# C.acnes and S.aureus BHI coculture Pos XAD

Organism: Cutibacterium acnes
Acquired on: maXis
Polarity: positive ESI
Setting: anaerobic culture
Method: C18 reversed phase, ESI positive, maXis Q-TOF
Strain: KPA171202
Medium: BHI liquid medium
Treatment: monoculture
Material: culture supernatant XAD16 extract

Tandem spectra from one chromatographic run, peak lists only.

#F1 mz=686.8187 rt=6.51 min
229.1544 100
212.1043 25
167.0839 23
215.1383 22
534.2203 22
244.1300 19
230.1148 17
384.1417 16
230.1576 16
211.1441 16
440.2501 14
453.1584 14
116.0736 13
245.1158 13
326.2086 13
622.0320 12
183.1489 10
197.1320 10
217.0850 8
187.1077 8
136.0756 8
342.1832 7

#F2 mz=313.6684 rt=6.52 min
273.1339 100
206.0565 32
274.1357 27
178.0630 12
301.1284 12
116.0721 9
183.1505 6
188.0481 5
205.0700 4
302.1309 4
207.0578 4
156.1025 3

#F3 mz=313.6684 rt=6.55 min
273.1339 100
206.0551 32
274.1355 15
301.1285 14
116.0704 10
178.0620 10
205.0767 5
275.1444 4
207.0614 3
188.0476 3

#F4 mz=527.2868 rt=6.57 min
245.1124 100
229.1540 43
455.2599 29
255.1113 25
217.1302 24
120.0809 23
342.1783 20
472.2953 14
525.2339 13
427.2672 13
227.1159 13
434.2298 11
159.0898 11
155.0838 10
246.1148 10
297.1458 10
358.2163 10
314.1837 9
209.0979 9
456.2628 9
188.0719 8
233.1696 8

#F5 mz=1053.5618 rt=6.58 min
583.3231 100
584.3248 44
245.1137 36
827.4356 36
455.2671 29
828.4360 22
342.1810 18
324.1879 17
681.3928 16
568.3129 15
344.1808 14
355.1656 12
373.1710 11
472.2892 11
456.2725 10
274.0902 10
229.1537 9
314.1756 9
486.2686 9
555.3282 9
215.1394 8
809.4630 7

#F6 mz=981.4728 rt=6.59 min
937.4849 100
938.4774 48
229.1555 28
981.4734 23
244.1300 19
939.4841 19
245.1132 17
261.1252 12
384.2321 12
383.2231 11
215.1378 11
263.1396 11
824.4009 10
344.1858 9
341.1809 8
212.1021 8
583.3278 8
230.1100 8
301.1491 7
213.1153 7
376.1922 7
405.2099 7

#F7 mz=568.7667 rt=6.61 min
186.1239 100
284.1242 76
397.2097 41
312.1564 33
201.1240 28
229.1546 24
369.2134 24
214.1186 18
230.1141 17
127.0873 16
496.2763 14
266.1472 13
155.0816 13
141.1047 12
169.0964 11
256.1324 10
313.1618 10
229.1166 10
279.1346 9
187.1095 8
398.2141 7
428.1454 7

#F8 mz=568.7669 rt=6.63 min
186.1241 100
284.1235 78
397.2072 40
201.1240 37
312.1536 30
214.1183 19
369.2116 17
496.2734 16
187.1241 16
169.0956 16
141.1041 15
285.1271 15
155.0822 15
230.1145 13
127.0881 12
266.1505 11
429.2283 9
330.1646 8
300.1549 8
497.2748 8
229.1171 8
398.2102 7

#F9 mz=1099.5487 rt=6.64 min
594.3215 100
365.2176 75
337.2227 45
595.3270 38
230.1134 22
366.2221 17
359.1592 14
596.3256 7
506.2274 7
245.1144 6
870.4335 5
338.2235 5
440.2439 5
660.2947 4
367.2236 4
229.1508 4
344.1737 4
252.1336 3

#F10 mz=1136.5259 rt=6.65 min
1136.5244 100
923.4161 78
825.4360 63
924.4105 40
397.2101 38
496.2746 28
610.3195 28
826.4425 28
709.3904 24
344.1823 22
1039.5631 18
284.1267 18
1038.5582 18
925.4324 14
214.1194 14
369.2074 12
583.3237 12
245.1179 12
229.1546 11
838.4423 11
625.3281 11
710.3915 11

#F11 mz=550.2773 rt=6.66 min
230.1124 100
337.2214 35
229.1576 31
359.1596 28
183.1499 27
365.2144 24
136.0782 22
252.1357 20
231.1186 15
240.1691 13
120.0799 13
155.0804 9
213.1264 9
213.0888 9
211.1429 8
234.1167 8
338.2215 7
244.1319 7
360.1556 7
147.0780 7
156.0860 6
197.1284 6

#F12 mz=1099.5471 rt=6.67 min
594.3247 100
365.2175 92
337.2231 44
230.1141 25
595.3295 22
366.2173 21
359.1612 15
440.2516 14
183.1511 13
338.2251 12
506.2245 12
344.1787 10
596.3317 9
870.4451 9
245.1168 7
660.3065 7
252.1340 6
871.4776 5
244.1278 5
670.3380 4
229.1590 4
215.1366 4

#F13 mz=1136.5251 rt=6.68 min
1136.5258 100
923.4159 93
825.4370 57
924.4193 46
397.2071 43
610.3166 30
1038.5505 28
709.3939 26
496.2747 25
826.4403 22
284.1232 21
625.3174 17
1039.5514 15
925.4223 15
398.2092 11
344.1807 10
229.1553 9
583.3215 8
497.2325 8
694.3350 8
527.2154 8
369.2122 7

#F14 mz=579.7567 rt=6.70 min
186.1228 100
214.1191 24
229.1527 20
187.1278 17
141.1043 14
155.0810 14
284.1180 14
369.2078 13
201.1258 12
312.1560 12
169.0972 12
397.2064 11
244.1274 11
230.1160 9
223.1058 8
120.0817 8
127.0844 8
215.1180 7
245.1190 7
116.0763 7
279.1353 6
208.1074 6

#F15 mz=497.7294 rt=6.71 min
116.0722 100
359.1180 44
233.1286 43
136.0760 41
248.0879 34
244.0942 33
279.1328 24
261.1226 23
391.1582 15
478.1950 15
337.2531 15
360.1228 13
342.0959 13
152.0713 11
341.1095 11
461.1610 11
409.1688 11
488.1761 10
167.0829 10
462.2705 10
120.0825 9
231.0560 9

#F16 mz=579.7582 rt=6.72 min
186.1224 100
214.1195 26
284.1234 18
141.1022 12
116.0708 9
169.0995 9
208.1052 9
369.2110 9
229.1533 8
187.1287 8
211.1440 7
201.1227 7
299.0961 7
397.2063 6
230.1210 6
428.1421 5
245.1048 5
236.1029 5
133.0795 5
156.0846 5
211.0197 5
120.0842 4

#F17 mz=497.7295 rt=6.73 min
116.0726 100
136.0762 81
359.1203 57
233.1263 57
248.0912 27
261.1234 26
244.0934 25
262.1047 23
147.0784 21
462.2683 18
478.1975 17
152.0711 17
185.0558 17
331.1286 17
279.1350 16
342.0979 16
120.0845 15
229.1553 15
328.1133 13
261.1574 13
391.1581 13
341.1132 13

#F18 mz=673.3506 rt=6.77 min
673.3514 100
545.2951 32
245.1174 25
229.1554 23
628.3350 12
170.0587 11
244.1289 11
546.2936 9
629.3285 8
462.2385 8
656.3174 8
147.0803 8
226.1216 7
199.1116 7
155.0822 7
402.2379 7
657.3230 7
211.1433 6
230.1173 6
203.1189 6
177.1167 6
334.1791 6

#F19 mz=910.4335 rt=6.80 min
910.4312 100
797.3519 8
229.1543 6
798.3547 5
245.1202 4
215.1348 3
244.1301 3
649.3358 3
227.1008 2
384.2301 2
405.2154 2
230.1093 2
274.0962 2
383.2315 2
440.2404 2
344.1866 2
217.1340 2
272.1497 2
184.1083 2
302.1711 2
385.2279 2
394.2414 2

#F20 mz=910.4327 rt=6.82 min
910.4316 100
797.3466 9
229.1557 5
798.3474 4
383.2276 4
245.1168 3
384.2310 2
244.1284 2
405.2090 2
649.3298 2
406.2125 1
326.2052 1
256.1334 1
169.1317 1
212.1010 1
215.1360 1
428.2088 1
414.1975 1
211.1414 1
286.1775 1
799.3557 1
230.1163 1

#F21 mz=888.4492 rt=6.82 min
383.2273 100
229.1539 51
359.1588 33
384.2292 19
286.1771 16
230.1582 7
506.2301 6
360.1596 6
155.0811 5
344.1807 5
245.1215 4
337.2239 4
385.2292 4
183.1513 3
507.2336 3
365.2140 3
287.1815 3

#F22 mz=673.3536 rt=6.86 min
673.3506 100
545.2942 20
628.3322 11
546.2963 7
656.3236 7
462.2296 6
402.2370 5
245.1130 4
266.1102 3
629.3322 3
448.2408 3
657.3258 3
527.2782 2
244.1306 2
334.1703 2
430.2299 2
463.2307 2
229.1527 1
267.1273 1
417.2094 1
349.1740 1
309.1825 1

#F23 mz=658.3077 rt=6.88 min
245.1129 100
267.1334 31
246.1178 11
229.1528 5
211.1463 4
303.1794 4
217.1309 4
268.1327 4
244.1282 3
183.1456 3

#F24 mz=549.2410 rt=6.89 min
229.1537 100
244.0930 34
355.1235 24
241.0816 22
369.1405 20
230.1543 19
213.0878 18
240.0951 16
183.1496 15
373.1323 13
501.1843 12
230.1143 12
187.1062 12
244.1303 12
258.1078 11
216.1002 11
484.1552 11
209.0858 11
372.1492 10
240.1330 10
374.1577 10
259.1142 10

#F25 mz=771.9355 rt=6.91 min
213.1235 100
244.1288 18
214.1282 17
440.2460 10
229.1564 10
320.1585 8
638.3535 8
215.1358 7
270.1440 7
230.1133 7
298.1362 7
344.1795 5
326.2051 5
217.1260 5
116.0746 4
226.1582 4
197.1306 4
245.1225 4
336.1575 4
229.0994 4
211.1474 4
184.0737 4

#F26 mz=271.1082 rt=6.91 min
243.0777 100
225.1010 41
195.0562 28
185.0705 23
225.1211 21
244.0799 20
169.0765 20
167.0611 16
181.1341 13
182.0970 10
229.0621 10
111.0570 9
180.0794 8
181.0771 8
226.1019 8
225.0654 6
207.0951 5
213.0724 5
197.1329 5
208.0817 4
196.0597 4
140.0515 4

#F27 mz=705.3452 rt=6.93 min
705.3422 100
688.3183 28
616.3288 23
591.3011 19
464.2476 17
689.3207 13
351.1414 13
229.1539 10
375.2369 9
244.1311 9
230.1135 9
379.1374 9
211.1399 7
617.3421 7
183.1505 7
447.2187 6
350.2071 6
215.1329 5
155.0838 4
252.0983 4
592.2933 4
245.1186 4

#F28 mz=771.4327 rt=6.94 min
213.1234 100
214.1254 15
244.1267 13
229.1567 10
230.1151 8
638.3509 7
254.1507 6
270.1499 5
320.1559 5
245.1107 5
133.0861 5
440.2502 5
355.2547 4
326.1991 4
215.1303 4
409.2483 3
639.3641 3
298.1375 3
317.1443 3

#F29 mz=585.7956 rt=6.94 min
230.1123 100
365.2146 22
289.1561 17
261.1590 16
337.2222 14
213.0854 11
183.1469 10
229.1555 10
252.1424 10
305.1461 9
231.1151 9
244.1297 8
155.0827 8
217.1338 8
177.1120 7
399.2051 6
245.1288 6
333.1439 6
162.0895 5
136.0771 5
142.0880 4
306.1574 4

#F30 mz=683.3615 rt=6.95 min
230.1134 100
231.1158 13
213.0883 12
355.1842 10
622.0306 5
327.1886 4

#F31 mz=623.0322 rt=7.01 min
540.0062 100
623.0320 97
477.9892 42
558.0179 35
475.9926 23
455.9861 21
393.9690 21
415.9724 16
273.1342 15
413.9734 15
541.0079 14
183.1485 12
301.1285 10
331.9529 10
457.9827 8
211.1429 8
351.9591 8
206.0562 7
478.9876 5
289.9422 5
287.9490 5
269.9384 4

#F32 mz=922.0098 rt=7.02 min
922.0098 100
229.1567 18
215.1417 14
244.1263 13
245.1311 12
344.1816 9
284.1220 8
189.0856 7
312.1595 7
462.2665 7
116.0731 7
656.3245 7
230.1117 7
397.1869 6
227.0975 6
337.1456 6
273.1325 6
187.1045 5
463.2619 5
588.3029 5
173.0871 5
326.2177 5

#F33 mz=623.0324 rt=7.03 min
623.0326 100
540.0051 95
477.9892 38
558.0185 33
393.9701 21
475.9930 18
455.9873 16
415.9727 14
541.0079 13
413.9774 12
273.1354 12
331.9532 10
351.9576 9
301.1292 8
183.1491 7
457.9795 6
289.9453 6
269.9373 5
290.9265 5
559.0158 5
373.9665 4
395.9695 4

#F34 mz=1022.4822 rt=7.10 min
1022.4778 100
496.2826 61
245.1128 43
924.5001 34
925.5071 32
595.3394 26
284.1292 22
468.2779 22
724.3817 19
497.2743 18
583.3140 18
344.1790 18
827.4392 17
455.2643 17
244.1302 14
326.2118 14
383.1855 12
399.2303 12
397.2042 11
229.1583 11
355.1593 11
926.5129 11

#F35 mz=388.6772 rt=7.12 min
203.1035 100
197.1288 88
136.0769 58
225.1242 23
159.0756 22
204.1059 15
185.0924 11
137.0796 10
129.0670 10
383.1956 9
198.1313 8
187.0707 7
340.1500 7
294.1458 7
119.0508 5
366.1695 4
160.0816 4
188.0667 4
350.1358 4
279.1375 4
365.1855 4
348.1551 4

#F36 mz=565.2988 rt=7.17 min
230.1129 100
193.0978 76
226.1183 47
221.0924 36
468.2435 28
446.2071 17
194.1009 11
339.2007 10
213.0857 10
559.2802 10
231.1140 9
318.1454 7
133.0618 7
243.1365 6
469.2406 6
227.1223 6
198.1239 6
222.0958 4
335.1697 4
447.2071 4
553.3361 4
340.2086 3

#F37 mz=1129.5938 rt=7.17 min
688.3311 100
801.4138 76
900.4821 46
559.2885 36
689.3318 35
446.1991 32
221.0929 26
802.4182 24
230.1135 22
344.1817 21
560.2886 20
901.4891 20
468.2424 17
798.3335 15
345.1831 12
329.1790 12
690.3317 11
803.4182 10
226.1176 10
447.2070 9
583.3450 9
926.4941 8

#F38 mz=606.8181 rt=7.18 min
230.1136 100
337.2212 64
136.0748 39
365.2183 32
244.1337 26
217.1343 26
213.0881 23
183.1509 22
231.1158 21
245.1247 21
137.0819 19
252.1320 17
366.2207 17
155.0822 16
120.0860 16
215.1394 15
427.2767 14
399.2007 14
147.0762 13
344.1757 13
594.3254 12
455.2680 12

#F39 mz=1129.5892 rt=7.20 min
688.3270 100
801.4135 67
559.2880 56
446.2029 54
689.3324 45
230.1155 37
802.4216 36
900.4830 35
344.1812 31
468.2483 30
221.0917 29
226.1196 24
798.3345 24
560.2961 23
583.3187 23
901.4917 19
245.1149 15
345.1849 14
447.2035 13
799.3203 12
927.5046 11
680.3959 11

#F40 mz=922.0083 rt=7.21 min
922.0087 100
340.1566 11
245.1110 8
344.1826 8
230.1124 8
229.1596 8
199.1089 7
244.1286 7
203.1024 7
326.2092 7
212.1035 6
211.1449 6
338.1362 6
325.1935 5
337.2199 5
281.0651 5
583.3348 5
215.1387 5
231.1209 5
325.1256 5
584.3149 4
342.1668 4

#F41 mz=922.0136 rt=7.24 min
922.0168 100
244.1261 19
245.1122 18
230.1157 16
215.1432 15
229.1545 12
340.1540 8
274.0931 8
527.2200 8
344.1800 8
273.1553 7
483.1901 7
559.2952 7
440.2389 6
326.2113 6
560.2678 6
283.1311 6
448.2417 5
409.2919 5
299.1801 5
491.1224 5
284.1273 5

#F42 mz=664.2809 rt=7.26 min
203.1028 100
136.0762 49
204.1088 22
229.1580 19
244.1312 14
155.0811 8
187.1041 8
351.1859 8
326.2050 7
622.0305 7
227.1030 7
120.0776 7
137.0816 6
197.1296 6
199.1072 5
263.1423 5
662.3203 5
170.0990 5
245.1209 5
299.1830 5
296.1246 5
183.1099 4

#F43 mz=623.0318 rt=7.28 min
540.0049 100
623.0326 99
477.9875 44
558.0161 33
393.9695 23
475.9936 22
455.9866 21
331.9544 16
413.9762 16
415.9727 13
541.0051 13
351.9586 8
457.9843 8
289.9436 7
284.1241 6
228.1353 6
478.9934 5
269.9370 5
329.9557 5
290.9297 5
333.9481 4
352.9445 4

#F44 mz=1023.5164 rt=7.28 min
1023.5171 100
383.2295 8
229.1538 6
583.3235 5
326.2053 4
384.2303 4
911.4447 4
827.4222 3
245.1120 3
910.4453 3
203.1017 3
405.2124 3
496.2768 3
828.4162 3
595.3527 3
284.1250 3
246.1101 3
187.1093 3
227.1011 3
356.1468 2
628.3451 2
377.1846 2

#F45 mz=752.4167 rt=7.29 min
244.1295 100
231.0798 46
229.1516 35
201.1247 33
474.1708 30
440.2488 29
230.1098 29
344.1801 25
315.2079 25
169.1367 25
511.3262 24
229.1174 20
248.1085 20
302.1733 20
244.0922 20
200.1043 17
412.2618 16
298.1029 14
245.1184 13
173.1324 13
412.1963 13
330.1664 12

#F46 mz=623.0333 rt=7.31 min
623.0312 100
540.0048 99
477.9889 40
558.0151 36
475.9943 25
393.9700 25
455.9891 21
413.9764 18
415.9718 17
541.0109 13
331.9563 10
228.1342 9
284.1238 9
351.9611 8
290.9299 7
457.9836 6
373.9645 6
395.9681 6
478.9846 6
289.9448 5
353.9570 5
416.9582 4

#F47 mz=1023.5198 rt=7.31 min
1023.5212 100
245.1119 13
827.4236 10
230.1119 8
229.1600 7
583.3184 7
828.4297 6
595.3434 5
924.5000 5
440.2423 5
279.1332 4
912.4435 4
284.1242 4
496.2734 4
376.1884 4
441.2407 4
910.4505 4
383.2336 4
384.2412 4
187.1030 3
120.0860 3
342.1808 3

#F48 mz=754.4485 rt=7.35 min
244.1292 100
315.2059 52
287.2113 33
201.1235 28
231.0784 19
244.0936 19
316.2077 18
229.1536 18
511.3231 16
286.1414 16
412.2526 15
344.1800 15
129.1028 13
245.1302 13
229.1174 12
298.1052 12
174.1306 12
169.1356 12
284.1581 12
188.1436 10
440.2470 9
413.2687 9

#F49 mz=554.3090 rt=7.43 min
245.1135 100
360.1927 40
263.1379 34
342.1801 30
455.2637 26
120.0794 19
295.1624 18
229.1538 16
182.1159 15
244.1253 14
314.1863 13
427.2703 12
246.1174 11
281.1844 10
154.1231 10
217.1290 9
209.0961 8
136.0770 8
187.1085 7
179.1155 6
203.1038 6
456.2647 6

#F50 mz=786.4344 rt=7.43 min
786.4389 100
229.1530 25
230.1131 15
658.3742 15
183.1479 14
244.1278 11
215.1377 10
245.1139 9
360.1910 8
120.0814 7
193.0919 7
173.0919 7
769.4064 7
659.3793 6
308.1945 6
147.0754 6
197.1275 6
335.1543 5
742.4019 5
226.1134 5
372.2150 5
169.1335 5

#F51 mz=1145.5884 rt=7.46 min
1145.5870 100
229.1564 7
244.1316 7
652.3707 6
583.3137 6
1046.5348 5
560.2650 5
440.2424 4
326.2043 4
344.1830 4
579.2784 4
245.1203 4
376.1943 4
852.4625 4
246.1144 3
342.1781 3
441.2381 3
489.2585 3
595.2748 3
917.4630 3
428.2202 3
120.0808 3

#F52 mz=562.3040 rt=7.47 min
229.1538 100
245.1290 49
199.1091 44
344.1790 42
295.1667 42
227.1043 36
230.1615 35
217.1349 31
170.1172 21
455.2601 20
261.1556 19
560.2657 18
486.2685 18
392.2219 18
326.1715 16
229.1218 14
375.2346 14
183.1514 14
358.2222 13
136.0791 13
120.0826 13
358.2052 12

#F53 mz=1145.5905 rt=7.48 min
1145.5894 100
344.1840 6
583.3318 4
244.1307 4
584.3248 4
245.1162 3
261.1247 3
126.0611 2
539.2968 2
1047.5043 2
292.0958 2
560.2557 2
296.2003 2
1046.5148 2
295.1609 2
632.2844 2
374.2220 2
233.1315 2
373.1655 2
296.1720 2
652.3535 2
440.2325 2

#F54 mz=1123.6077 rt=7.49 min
539.2863 100
344.1813 78
652.3698 77
295.1656 58
392.2176 52
583.3242 52
653.3781 37
472.2378 37
511.2894 31
540.2894 30
780.4320 23
584.3283 20
781.4329 14
345.1888 13
314.1880 13
393.2209 13
585.3214 12
454.2297 11
455.2631 11
227.1037 10
342.1790 10
455.2202 10

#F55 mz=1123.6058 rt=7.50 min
539.2845 100
344.1805 77
652.3706 75
392.2170 59
295.1639 45
583.3257 43
780.4293 36
653.3722 35
540.2890 32
472.2389 31
511.2892 29
314.1852 19
584.3231 19
454.2276 17
455.2636 16
781.4294 15
512.2895 13
393.2238 11
455.2132 11
654.3691 10
345.1821 10
296.1685 10

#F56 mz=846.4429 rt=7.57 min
437.1920 100
119.0872 58
415.2103 56
135.0813 27
281.1377 24
416.2133 13
120.0900 6
438.1978 5
147.0653 5
129.0539 4

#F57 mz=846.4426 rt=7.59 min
437.1950 100
119.0869 62
415.2103 29
281.1385 25
135.0813 23
416.2186 10
120.0896 8
229.1545 6
806.4120 6
244.1298 5
245.1158 5
438.1871 3
129.0569 3
279.1233 3
344.1848 3

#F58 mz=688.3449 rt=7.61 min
335.1504 100
183.1489 72
211.1453 69
363.1465 43
268.0723 30
229.1553 28
336.1522 19
326.2068 18
116.0701 16
364.1471 14
269.0710 7
460.1900 7
437.1900 6
212.1460 6
244.1335 6
341.1896 5
184.1527 5
230.1155 5
327.2069 4
438.1909 4
170.0605 4
147.0791 4

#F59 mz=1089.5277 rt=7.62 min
376.1864 100
454.1913 75
601.2604 73
261.1261 50
714.3452 32
602.2698 27
377.1894 22
455.1942 17
715.3466 16
229.1557 15
233.1256 15
344.1782 14
573.2636 14
245.1132 14
489.2621 11
584.2333 9
279.1325 8
215.1395 7
262.1277 7
374.2050 7
116.0700 6
540.1898 6

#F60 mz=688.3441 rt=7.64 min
335.1492 100
183.1492 72
363.1442 68
211.1438 62
268.0721 35
336.1506 27
229.1523 17
326.2054 16
364.1484 13
460.1952 9
212.1478 9
327.2093 7
116.0716 7
461.2044 5
230.1152 4
120.0816 4
269.0772 4
341.1800 4
337.1517 4
